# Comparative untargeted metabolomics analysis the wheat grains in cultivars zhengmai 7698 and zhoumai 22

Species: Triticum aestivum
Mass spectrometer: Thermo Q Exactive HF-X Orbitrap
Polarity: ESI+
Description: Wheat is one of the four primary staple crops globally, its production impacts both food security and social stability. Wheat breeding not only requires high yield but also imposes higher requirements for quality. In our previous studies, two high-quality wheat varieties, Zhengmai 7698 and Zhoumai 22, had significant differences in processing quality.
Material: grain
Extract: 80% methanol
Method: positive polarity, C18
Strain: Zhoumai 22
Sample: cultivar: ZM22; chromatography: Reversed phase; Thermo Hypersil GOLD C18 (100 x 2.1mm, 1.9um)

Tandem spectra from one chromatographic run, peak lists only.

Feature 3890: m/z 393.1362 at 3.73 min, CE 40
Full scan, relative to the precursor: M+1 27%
-----
moz:86.096; rel_int:153
moz:110.036; rel_int:95
moz:215.235; rel_int:254
moz:215.260; rel_int:901
moz:300.940; rel_int:175
moz:300.981; rel_int:173
moz:320.831; rel_int:96
moz:338.842; rel_int:101
moz:393.136; rel_int:999
-----

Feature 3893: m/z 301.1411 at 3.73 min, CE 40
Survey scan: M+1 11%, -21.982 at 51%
-----
moz:112.090; rel_int:541
moz:139.039; rel_int:598
moz:223.876; rel_int:613
moz:273.030; rel_int:602
moz:286.046; rel_int:999
-----

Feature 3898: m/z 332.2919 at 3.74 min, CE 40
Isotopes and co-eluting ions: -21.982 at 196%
-----
moz:50.050; rel_int:474
moz:73.970; rel_int:400
moz:86.097; rel_int:635
moz:101.072; rel_int:452
moz:139.084; rel_int:741
moz:300.943; rel_int:718
moz:300.982; rel_int:999
moz:314.083; rel_int:472
moz:332.292; rel_int:740
-----

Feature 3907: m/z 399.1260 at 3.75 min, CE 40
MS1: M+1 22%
-----
moz:68.047; rel_int:53
moz:97.955; rel_int:46
moz:163.895; rel_int:53
moz:223.913; rel_int:69
moz:300.960; rel_int:140
moz:399.126; rel_int:999
-----

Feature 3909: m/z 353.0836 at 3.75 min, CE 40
-----
moz:84.960; rel_int:223
moz:97.029; rel_int:162
moz:124.987; rel_int:157
moz:173.022; rel_int:458
moz:195.878; rel_int:198
moz:215.147; rel_int:544
moz:215.186; rel_int:519
moz:262.949; rel_int:158
moz:286.859; rel_int:167
moz:300.964; rel_int:312
moz:353.083; rel_int:999
-----

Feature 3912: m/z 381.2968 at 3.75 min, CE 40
-----
moz:86.097; rel_int:314
moz:218.968; rel_int:999
moz:288.192; rel_int:245
moz:300.968; rel_int:351
moz:381.296; rel_int:762
-----

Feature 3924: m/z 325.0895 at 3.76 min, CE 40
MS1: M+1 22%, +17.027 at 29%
-----
moz:181.050; rel_int:74
moz:216.946; rel_int:458
moz:300.942; rel_int:93
moz:300.976; rel_int:151
moz:325.089; rel_int:999
-----

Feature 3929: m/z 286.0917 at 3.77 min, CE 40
-----
moz:55.935; rel_int:223
moz:70.992; rel_int:133
moz:72.938; rel_int:152
moz:97.010; rel_int:133
moz:124.039; rel_int:999
moz:152.057; rel_int:377
moz:216.266; rel_int:179
-----

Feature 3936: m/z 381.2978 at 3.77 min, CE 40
-----
moz:93.862; rel_int:354
moz:106.128; rel_int:254
moz:214.153; rel_int:314
moz:300.973; rel_int:744
moz:381.297; rel_int:999
-----

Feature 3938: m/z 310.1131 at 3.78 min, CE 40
-----
moz:69.071; rel_int:387
moz:72.938; rel_int:468
moz:83.086; rel_int:355
moz:156.996; rel_int:308
moz:181.065; rel_int:523
moz:197.897; rel_int:300
moz:208.883; rel_int:707
moz:215.841; rel_int:999
moz:215.871; rel_int:374
moz:219.870; rel_int:969
moz:259.863; rel_int:298
moz:274.092; rel_int:483
moz:292.892; rel_int:333
moz:300.953; rel_int:481
-----

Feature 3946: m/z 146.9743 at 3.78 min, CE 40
-----
moz:53.224; rel_int:798
moz:56.943; rel_int:716
moz:62.364; rel_int:999
moz:67.569; rel_int:776
moz:74.911; rel_int:746
moz:141.331; rel_int:925
-----

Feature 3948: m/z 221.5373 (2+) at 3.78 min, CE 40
-----
moz:58.066; rel_int:999
moz:74.061; rel_int:42
moz:104.107; rel_int:195
moz:111.080; rel_int:38
moz:130.065; rel_int:72
moz:132.045; rel_int:47
moz:148.076; rel_int:60
moz:157.076; rel_int:67
moz:158.060; rel_int:139
moz:160.076; rel_int:67
moz:175.087; rel_int:237
moz:175.976; rel_int:47
moz:203.083; rel_int:45
moz:217.189; rel_int:74
-----

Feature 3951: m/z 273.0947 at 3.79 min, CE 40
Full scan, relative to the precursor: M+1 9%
-----
moz:55.935; rel_int:10
moz:156.042; rel_int:13
moz:183.913; rel_int:6
moz:197.207; rel_int:5
moz:202.912; rel_int:9
moz:213.924; rel_int:8
moz:217.106; rel_int:35
moz:258.903; rel_int:6
moz:273.094; rel_int:999
-----

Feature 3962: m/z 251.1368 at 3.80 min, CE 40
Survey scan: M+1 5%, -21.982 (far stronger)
-----
moz:136.062; rel_int:999
moz:162.078; rel_int:93
moz:192.049; rel_int:37
moz:251.137; rel_int:316
-----

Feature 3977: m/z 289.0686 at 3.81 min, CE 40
-----
moz:57.071; rel_int:509
moz:69.993; rel_int:126
moz:84.960; rel_int:190
moz:101.010; rel_int:115
moz:127.038; rel_int:133
moz:131.018; rel_int:132
moz:171.138; rel_int:581
moz:174.039; rel_int:999
moz:203.054; rel_int:163
-----

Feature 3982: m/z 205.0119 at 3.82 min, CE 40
-----
moz:58.066; rel_int:999
moz:146.060; rel_int:32
moz:190.997; rel_int:56
moz:205.012; rel_int:39
-----

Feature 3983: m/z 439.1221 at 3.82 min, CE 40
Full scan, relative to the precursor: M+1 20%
-----
moz:60.021; rel_int:124
moz:147.983; rel_int:129
moz:211.893; rel_int:172
moz:215.163; rel_int:713
moz:215.190; rel_int:999
moz:226.895; rel_int:127
moz:300.949; rel_int:262
moz:300.982; rel_int:192
moz:347.709; rel_int:138
moz:421.077; rel_int:154
moz:439.117; rel_int:836
-----

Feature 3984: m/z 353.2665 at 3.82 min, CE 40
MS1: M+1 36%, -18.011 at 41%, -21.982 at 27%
-----
moz:71.977; rel_int:187
moz:76.967; rel_int:148
moz:215.165; rel_int:765
moz:215.200; rel_int:200
moz:215.246; rel_int:182
moz:238.730; rel_int:176
moz:240.226; rel_int:159
moz:284.150; rel_int:164
moz:285.798; rel_int:159
moz:300.967; rel_int:277
moz:353.265; rel_int:999
-----

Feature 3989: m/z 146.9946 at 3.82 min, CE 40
-----
moz:52.853; rel_int:833
moz:62.374; rel_int:851
moz:90.948; rel_int:999
moz:99.903; rel_int:727
moz:109.553; rel_int:862
moz:129.244; rel_int:729
moz:135.018; rel_int:774
-----

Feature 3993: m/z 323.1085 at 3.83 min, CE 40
-----
moz:72.938; rel_int:79
moz:208.884; rel_int:224
moz:208.984; rel_int:93
moz:213.902; rel_int:999
moz:218.868; rel_int:550
moz:219.870; rel_int:122
moz:220.886; rel_int:102
moz:225.013; rel_int:155
moz:226.895; rel_int:149
moz:258.863; rel_int:125
moz:276.875; rel_int:205
moz:300.981; rel_int:111
moz:308.902; rel_int:336
moz:323.109; rel_int:224
-----

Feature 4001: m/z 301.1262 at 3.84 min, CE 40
-----
moz:82.970; rel_int:284
moz:104.110; rel_int:286
moz:150.157; rel_int:310
moz:173.956; rel_int:289
moz:208.880; rel_int:305
moz:215.986; rel_int:956
moz:216.024; rel_int:999
moz:219.220; rel_int:416
moz:219.240; rel_int:966
moz:219.262; rel_int:492
moz:230.058; rel_int:356
moz:233.941; rel_int:264
moz:273.025; rel_int:397
-----

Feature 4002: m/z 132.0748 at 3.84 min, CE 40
-----
moz:50.441; rel_int:431
moz:55.935; rel_int:999
moz:56.943; rel_int:653
moz:58.115; rel_int:378
moz:62.370; rel_int:590
moz:89.147; rel_int:397
moz:90.948; rel_int:624
-----

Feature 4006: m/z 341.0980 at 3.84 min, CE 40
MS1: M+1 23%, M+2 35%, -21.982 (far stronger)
-----
moz:81.983; rel_int:151
moz:136.818; rel_int:156
moz:295.093; rel_int:176
moz:297.110; rel_int:261
moz:300.962; rel_int:312
moz:341.097; rel_int:999
-----

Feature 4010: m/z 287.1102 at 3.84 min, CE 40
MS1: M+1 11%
-----
moz:55.935; rel_int:114
moz:70.066; rel_int:53
moz:72.938; rel_int:51
moz:81.034; rel_int:79
moz:185.038; rel_int:84
moz:215.921; rel_int:531
moz:242.060; rel_int:96
moz:263.906; rel_int:65
moz:287.110; rel_int:999
-----

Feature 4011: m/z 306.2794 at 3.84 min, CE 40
-----
moz:174.039; rel_int:999
moz:175.042; rel_int:37
moz:216.138; rel_int:104
moz:306.279; rel_int:200
-----

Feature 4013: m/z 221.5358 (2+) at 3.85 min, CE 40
-----
moz:58.066; rel_int:999
moz:74.061; rel_int:49
moz:90.948; rel_int:37
moz:104.107; rel_int:182
moz:130.065; rel_int:89
moz:132.044; rel_int:47
moz:148.076; rel_int:72
moz:157.076; rel_int:68
moz:158.060; rel_int:143
moz:160.076; rel_int:62
moz:175.087; rel_int:246
moz:175.977; rel_int:40
moz:203.082; rel_int:49
moz:218.943; rel_int:40
-----

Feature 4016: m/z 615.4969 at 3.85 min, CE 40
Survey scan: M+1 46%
-----
moz:216.780; rel_int:999
moz:291.069; rel_int:111
moz:300.951; rel_int:162
moz:615.492; rel_int:536
-----

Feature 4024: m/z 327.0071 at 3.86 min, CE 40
-----
moz:55.935; rel_int:665
moz:71.930; rel_int:336
moz:72.938; rel_int:436
moz:86.097; rel_int:999
moz:105.127; rel_int:288
moz:189.057; rel_int:357
moz:192.967; rel_int:346
moz:265.006; rel_int:387
moz:300.974; rel_int:663
-----

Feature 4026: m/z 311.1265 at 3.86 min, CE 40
-----
moz:158.201; rel_int:271
moz:181.065; rel_int:566
moz:182.159; rel_int:260
moz:215.796; rel_int:461
moz:215.836; rel_int:999
moz:224.142; rel_int:268
moz:300.954; rel_int:319
-----

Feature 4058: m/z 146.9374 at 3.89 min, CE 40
-----
moz:62.400; rel_int:999
moz:71.246; rel_int:512
moz:72.938; rel_int:607
moz:84.701; rel_int:619
moz:105.688; rel_int:573
moz:113.702; rel_int:521
-----
